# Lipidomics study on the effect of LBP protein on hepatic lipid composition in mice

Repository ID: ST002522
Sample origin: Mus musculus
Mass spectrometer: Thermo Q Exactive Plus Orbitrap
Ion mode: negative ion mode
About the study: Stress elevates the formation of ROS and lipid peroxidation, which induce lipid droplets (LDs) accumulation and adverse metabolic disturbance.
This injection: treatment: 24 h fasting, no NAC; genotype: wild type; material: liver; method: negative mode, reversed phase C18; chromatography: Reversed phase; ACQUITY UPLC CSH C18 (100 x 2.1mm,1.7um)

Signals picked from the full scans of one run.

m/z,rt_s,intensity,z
1486.1642,1030,5.5e4,1
946.8822,1032,1.5e5,1
1392.2180,1033,7.4e4,-
919.7110,1038,6.5e4,1
960.8976,1039,3.2e5,1
333.1352,1045,6.6e4,-
306.9190,1050,5.8e4,-
294.9500,1056,7.7e4,-
243.9529,1060,1.1e5,-
216.7801,1062,5.9e4,-
214.7829,1063,6.8e4,-
1217.0791,1072,7.5e4,-
215.0214,1073,6.4e4,-
350.1254,1089,5.7e4,-
379.2684,1096,7.2e4,-
491.3594,1101,6.3e4,1
325.2171,1106,8.8e4,-
265.1478,1107,7.0e5,-
492.1091,1107,3.6e5,-
494.1059,1107,3.3e5,1
210.8484,1107,8.6e4,-
248.9217,1118,8.1e4,-
346.8819,1124,1.9e5,-
493.1117,1124,9.2e4,-
221.9023,1124,6.2e4,-
300.9197,1127,5.6e4,-
345.9087,1130,6.3e4,-
239.7601,1131,6.0e4,-
299.9189,1132,4.1e5,-
321.8139,1132,1.1e5,-
325.1843,1135,5.4e4,-
253.8265,1137,7.1e4,-
319.8169,1138,1.1e5,1
266.1513,1138,1.0e5,-
207.0659,1138,8.5e4,-
201.8016,1139,3.8e5,-
344.8850,1139,1.9e5,-
216.0061,1139,7.3e4,-
311.2016,1141,1.4e5,-
241.7576,1144,1.0e5,-
